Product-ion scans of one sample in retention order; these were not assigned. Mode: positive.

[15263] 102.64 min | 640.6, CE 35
188.8(5)
247.1(9)
259.5(4)
271.0(6)
282.3(100)
283.4(5)
311.3(6)
312.4(4)
333.4(26)
335.5(5)
344.4(4)
370.4(9)
371.5(10)
372.3(13)
387.2(7)
388.6(12)
389.4(28)
390.2(36)
406.8(10)
407.8(16)
498.3(4)
507.5(5)
517.3(6)
533.5(4)
563.3(7)
573.1(8)
573.7(11)
591.2(18)
594.6(89)
604.6(5)
609.4(6)
611.6(11)
612.6(33)
621.3(25)
622.5(99)
623.7(8)

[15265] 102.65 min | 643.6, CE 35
193.0(2)
209.1(2)
222.9(3)
223.8(2)
264.5(3)
267.2(2)
282.2(2)
301.2(9)
308.3(11)
327.2(5)
335.4(100)
336.3(47)
339.1(3)
383.1(2)
430.1(3)
438.3(3)
445.9(2)
466.9(3)
486.3(3)
522.4(3)
527.5(3)
541.6(4)
547.5(3)
559.4(3)
573.0(8)
576.4(7)
583.5(5)
589.9(2)
594.3(10)
597.3(2)
597.9(7)
611.8(4)
612.5(4)
615.5(3)
625.4(27)
626.4(6)

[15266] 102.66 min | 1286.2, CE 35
563.4(19)
667.7(28)
713.4(48)
727.6(14)
765.9(27)
835.4(43)
909.8(18)
996.8(92)
1125.9(31)
1127.3(23)
1197.4(45)
1225.5(25)
1250.9(91)
1267.0(100)

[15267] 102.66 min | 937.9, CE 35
321.3(7)
345.6(7)
355.2(12)
361.1(14)
389.0(7)
417.1(78)
418.2(100)
419.1(71)
429.9(14)
430.9(27)
432.2(59)
433.1(15)
435.9(14)
436.6(15)
439.8(5)
447.4(6)
449.3(7)
450.0(6)
450.8(16)
473.1(10)
492.5(8)
520.1(12)
546.6(7)
629.8(7)
632.5(17)
670.5(17)
682.5(7)
683.7(5)
686.7(12)
822.0(5)
843.7(10)
872.5(6)
880.0(9)
893.4(8)
921.6(27)
922.3(7)

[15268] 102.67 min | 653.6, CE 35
201.1(22)
202.0(6)
203.0(13)
205.9(10)
207.2(6)
215.0(14)
215.9(8)
219.1(12)
271.2(7)
314.4(8)
317.1(7)
327.0(6)
328.1(9)
331.2(9)
333.3(9)
334.2(12)
341.4(6)
356.3(19)
357.1(7)
369.2(8)
370.2(13)
371.3(8)
373.3(8)
374.1(8)
383.3(68)
384.3(100)
385.4(46)
389.3(17)
390.3(10)
401.4(16)
402.2(26)
403.3(16)
587.9(9)
606.3(7)
636.9(24)
637.7(50)

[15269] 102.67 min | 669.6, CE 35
247.1(6)
279.3(5)
283.1(7)
284.4(9)
293.1(7)
310.3(8)
311.3(14)
312.7(14)
335.3(7)
336.3(7)
358.6(5)
365.2(7)
405.4(5)
406.7(6)
457.5(14)
469.3(6)
523.1(7)
529.8(9)
532.0(7)
533.6(5)
537.4(7)
545.4(5)
582.1(6)
595.5(10)
599.4(10)
620.3(10)
623.2(6)
623.8(13)
626.5(5)
633.6(16)
635.4(10)
637.5(6)
638.4(20)
641.7(6)
651.4(100)
652.6(10)

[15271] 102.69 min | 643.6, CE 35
207.1(3)
252.8(3)
283.3(3)
284.1(3)
301.3(19)
304.3(3)
308.4(4)
320.7(3)
327.2(6)
334.1(5)
335.4(100)
336.3(35)
370.2(3)
371.6(5)
391.1(4)
473.5(3)
489.1(4)
490.5(3)
506.6(4)
527.2(6)
558.5(4)
560.4(3)
573.0(8)
576.3(7)
579.4(3)
580.4(3)
583.6(7)
585.5(7)
590.1(3)
594.5(8)
597.5(5)
607.3(5)
612.3(5)
625.4(22)
626.5(6)
643.2(6)

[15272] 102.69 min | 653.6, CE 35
186.9(9)
190.9(6)
201.0(18)
201.9(5)
205.0(5)
215.1(16)
219.0(13)
229.2(8)
230.1(5)
233.0(6)
243.1(7)
257.2(4)
313.3(4)
315.2(4)
319.3(9)
327.1(7)
333.2(15)
341.2(5)
345.1(7)
355.3(26)
356.2(4)
369.3(16)
370.3(5)
371.4(6)
373.0(6)
383.3(100)
384.4(30)
389.2(15)
390.2(5)
401.1(32)
402.3(7)
406.8(11)
605.5(7)
623.1(5)
635.5(13)
636.5(21)

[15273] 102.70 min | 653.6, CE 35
187.0(10)
201.1(20)
202.1(23)
204.8(8)
215.1(12)
216.1(11)
217.0(11)
230.1(10)
234.2(12)
317.3(12)
325.1(15)
332.8(11)
334.2(19)
341.8(10)
343.0(13)
352.4(9)
357.4(13)
369.8(17)
370.4(20)
371.5(15)
372.3(16)
373.2(13)
383.4(60)
384.3(100)
385.3(38)
389.1(22)
390.3(20)
400.9(10)
402.0(23)
403.2(21)
605.2(9)
606.1(17)
623.9(9)
636.6(17)
637.6(88)
639.0(9)

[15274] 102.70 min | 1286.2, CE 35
454.3(21)
567.2(43)
573.0(55)
619.3(17)
655.1(35)
695.6(19)
711.7(35)
717.7(70)
723.4(27)
743.4(21)
770.0(35)
835.6(100)
927.9(55)
1023.6(31)
1026.3(44)
1063.8(90)
1103.4(66)
1111.5(65)
1135.3(57)
1141.7(27)
1175.4(43)
1225.7(33)
1228.0(27)
1241.5(21)
1286.2(59)

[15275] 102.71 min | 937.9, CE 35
325.3(25)
342.1(5)
360.1(9)
414.5(11)
415.3(5)
417.1(69)
418.0(100)
419.1(54)
429.1(9)
430.2(9)
431.3(47)
432.2(19)
433.0(22)
435.1(6)
437.3(11)
449.0(6)
475.5(5)
477.5(6)
489.4(7)
508.8(6)
551.4(7)
565.5(8)
607.7(6)
643.3(13)
655.7(13)
666.2(7)
670.6(14)
671.6(10)
686.6(12)
687.3(8)
711.5(9)
793.2(9)
879.5(28)
880.9(23)
882.1(12)
921.5(19)

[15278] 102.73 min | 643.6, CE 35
198.6(6)
215.2(12)
219.0(7)
235.5(6)
281.1(19)
283.2(19)
291.5(6)
309.2(11)
327.1(13)
335.3(82)
336.5(100)
337.4(41)
339.5(7)
341.2(10)
355.1(7)
363.1(7)
371.0(30)
397.5(7)
408.2(7)
447.1(15)
459.2(11)
473.2(6)
501.3(7)
507.3(12)
527.6(16)
528.4(8)
533.3(12)
555.7(6)
557.1(8)
572.5(6)
595.2(20)
598.6(9)
599.6(8)
608.8(38)
626.6(84)
627.6(22)

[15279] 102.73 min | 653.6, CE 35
187.1(10)
190.9(10)
201.0(24)
202.1(7)
204.9(5)
215.1(23)
219.0(16)
229.1(11)
233.1(6)
243.1(7)
285.1(5)
299.2(5)
313.2(8)
327.2(8)
333.2(11)
341.3(10)
351.0(7)
355.3(21)
356.4(9)
359.2(5)
369.2(12)
370.2(7)
371.1(9)
372.5(6)
373.3(5)
383.2(100)
384.3(37)
389.2(22)
390.4(6)
401.2(31)
402.1(11)
407.0(6)
605.5(6)
623.1(5)
635.9(23)
636.7(13)

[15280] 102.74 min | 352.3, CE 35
299.3(3)
317.2(4)
335.2(100)

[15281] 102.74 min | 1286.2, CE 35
573.8(49)
639.5(100)
694.0(37)
920.0(20)
932.8(14)
935.2(26)
951.3(25)
975.5(27)
1113.5(48)
1117.4(19)
1119.7(34)
1197.9(30)
1200.1(88)
1224.3(29)
1268.1(29)

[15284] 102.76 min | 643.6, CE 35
206.9(15)
208.9(7)
238.4(10)
247.3(12)
259.2(7)
265.3(10)
298.1(7)
301.3(7)
302.1(14)
327.4(26)
328.4(8)
333.2(8)
335.3(91)
336.4(100)
337.5(49)
341.3(21)
356.1(7)
373.2(20)
429.2(7)
454.6(9)
461.4(10)
469.0(6)
508.9(7)
556.4(7)
559.5(13)
567.3(10)
573.9(13)
584.2(10)
587.0(7)
595.2(17)
601.1(16)
606.4(7)
608.3(9)
609.2(8)
626.5(48)
627.4(31)

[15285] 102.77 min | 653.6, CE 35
186.9(6)
188.7(5)
201.0(31)
205.0(9)
215.0(19)
219.0(13)
220.1(6)
229.2(12)
232.9(11)
247.1(5)
257.1(7)
299.0(6)
313.3(5)
319.2(6)
323.2(5)
327.1(8)
333.3(12)
341.3(12)
351.3(7)
355.3(19)
356.3(7)
369.2(17)
370.2(8)
371.3(11)
373.3(5)
383.2(100)
384.3(43)
389.2(20)
401.2(23)
402.3(8)
407.3(7)
587.3(5)
605.4(7)
623.2(9)
635.7(18)
636.7(19)

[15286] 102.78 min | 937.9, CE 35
354.4(5)
359.2(4)
409.1(3)
415.3(6)
417.0(100)
431.2(45)
434.9(18)
448.9(12)
453.3(5)
458.3(6)
503.1(4)
568.2(6)
569.4(3)
595.7(5)
641.7(16)
659.3(7)
668.7(9)
669.6(15)
674.4(17)
685.5(21)
700.7(7)
713.5(8)
724.1(4)
728.0(5)
733.8(13)
734.5(4)
741.4(5)
789.9(3)
790.6(6)
806.0(5)
851.8(4)
856.8(10)
863.6(4)
867.5(3)
919.9(7)
937.8(9)

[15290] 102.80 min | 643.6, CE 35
213.3(7)
277.2(10)
281.3(8)
308.4(11)
309.3(23)
327.3(23)
329.0(6)
335.4(100)
336.4(93)
337.4(31)
341.2(13)
371.0(24)
371.9(12)
372.6(6)
397.2(7)
445.0(7)
449.4(7)
460.5(6)
499.2(8)
517.4(6)
556.4(9)
558.1(6)
558.9(10)
573.0(9)
574.2(20)
577.3(10)
584.2(13)
586.5(12)
594.7(6)
595.3(11)
598.2(7)
599.4(6)
608.7(9)
613.1(17)
626.6(50)
627.5(23)

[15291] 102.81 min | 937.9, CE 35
332.9(6)
417.2(100)
431.1(66)
434.4(6)
435.4(7)
449.3(5)
465.2(2)
472.2(4)
475.3(3)
485.0(4)
632.5(4)
639.2(7)
643.9(3)
669.2(12)
683.6(2)
685.4(15)
687.5(2)
727.5(2)
769.7(7)
805.7(3)
809.5(4)
811.7(3)
837.8(4)
845.9(5)
857.9(3)
863.7(4)
877.6(4)
878.6(7)
900.0(3)
919.5(9)
922.0(3)
937.7(15)

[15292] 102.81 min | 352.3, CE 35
299.4(3)
317.3(8)
335.2(100)

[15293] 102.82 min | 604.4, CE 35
228.9(2)
254.8(3)
281.3(2)
293.2(2)
301.2(100)
301.8(2)
305.3(3)
313.2(3)
327.3(88)
329.8(5)
352.4(3)
395.1(3)
399.0(2)
400.3(3)
429.3(4)
433.5(4)
438.4(4)
441.5(4)
469.1(5)
484.4(2)
501.2(2)
527.4(29)
537.3(3)
544.7(5)
545.5(2)
555.3(10)
559.4(2)
562.6(2)
568.0(6)
569.3(10)
573.1(8)
585.6(13)
586.4(34)
587.3(12)

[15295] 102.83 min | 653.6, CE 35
187.0(8)
190.9(6)
201.0(30)
204.9(6)
215.1(11)
219.1(6)
229.1(11)
233.1(11)
257.0(5)
271.0(5)
287.2(5)
313.1(6)
319.4(6)
327.3(7)
331.3(4)
333.4(16)
341.2(13)
351.1(4)
355.2(25)
369.1(15)
371.2(11)
372.4(5)
373.1(4)
383.3(100)
389.4(17)
401.2(36)
403.1(4)
407.0(15)
433.5(5)
603.4(13)
604.3(10)
621.4(7)
622.4(4)
634.9(39)
635.7(36)
636.8(5)

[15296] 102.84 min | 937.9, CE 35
266.9(5)
387.1(4)
403.4(5)
413.2(4)
415.3(6)
417.2(100)
431.0(63)
433.3(15)
434.8(12)
435.4(10)
449.4(8)
485.3(4)
486.6(12)
507.3(5)
579.8(5)
609.5(7)
635.5(7)
665.6(6)
669.3(17)
685.8(13)
691.4(4)
709.6(6)
717.8(4)
743.6(5)
749.6(5)
753.4(11)
763.5(10)
802.3(9)
822.3(12)
852.7(7)
891.5(13)
897.4(4)
901.4(6)
905.5(6)
920.0(11)
937.8(15)

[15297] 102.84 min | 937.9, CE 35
281.2(3)
289.3(3)
309.5(3)
325.2(3)
341.2(3)
352.3(3)
355.1(14)
358.9(5)
361.2(5)
375.4(3)
415.2(8)
417.1(100)
418.2(24)
429.0(10)
431.2(37)
432.1(8)
435.1(19)
445.3(6)
447.1(6)
449.3(8)
472.2(6)
502.9(4)
506.7(3)
568.6(4)
608.4(4)
611.4(10)
669.1(7)
685.6(9)
686.8(3)
770.4(10)
843.5(3)
864.5(10)
879.8(3)
882.0(3)
920.2(3)
921.7(4)

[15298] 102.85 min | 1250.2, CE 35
491.2(3)
729.4(3)
743.3(18)
981.6(21)
982.5(5)
995.0(5)
995.6(62)
996.6(4)
1012.7(3)
1013.9(4)
1233.2(8)
1233.8(100)
1234.8(9)

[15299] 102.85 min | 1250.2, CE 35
743.4(8)
744.4(10)
981.5(6)
982.5(18)
983.6(3)
995.6(15)
996.6(46)
997.6(3)
1013.2(4)
1014.5(3)
1015.5(2)
1234.2(13)
1234.9(100)

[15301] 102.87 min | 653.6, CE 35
187.0(6)
189.1(5)
191.0(6)
201.0(18)
204.8(6)
215.1(15)
219.0(10)
229.1(8)
232.9(3)
243.0(4)
247.1(4)
299.1(6)
313.2(6)
319.2(3)
323.3(3)
327.1(9)
331.1(5)
333.2(9)
341.2(6)
345.3(4)
351.1(3)
355.3(20)
369.3(11)
371.3(13)
373.3(7)
383.3(100)
389.2(24)
400.5(4)
401.2(26)
406.8(7)
603.4(8)
604.5(4)
607.4(4)
621.3(7)
634.6(25)
635.5(29)

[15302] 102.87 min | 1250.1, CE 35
491.2(4)
616.4(2)
699.6(2)
729.2(10)
743.5(16)
784.0(4)
896.6(4)
903.8(3)
981.6(35)
995.5(27)
996.2(6)
997.8(6)
999.0(3)
1012.7(2)
1013.4(11)
1143.4(3)
1220.7(3)
1232.1(4)
1233.7(100)
1250.1(9)

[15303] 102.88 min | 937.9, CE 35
340.8(10)
359.1(5)
371.0(4)
388.3(9)
411.1(8)
415.3(10)
417.1(100)
418.2(49)
426.2(3)
429.0(4)
431.2(44)
432.4(9)
433.6(4)
434.4(10)
435.2(23)
445.0(7)
449.3(10)
458.1(10)
603.8(5)
626.5(6)
648.6(3)
657.6(5)
670.2(7)
685.4(19)
686.3(4)
703.0(8)
725.8(3)
837.8(12)
853.9(8)
874.8(7)
878.3(6)
888.3(4)
890.8(4)
892.1(4)
893.1(4)
921.0(6)

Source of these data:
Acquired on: LTQ-FT (Thermo Fisher Scientific)
This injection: blank injection
Title: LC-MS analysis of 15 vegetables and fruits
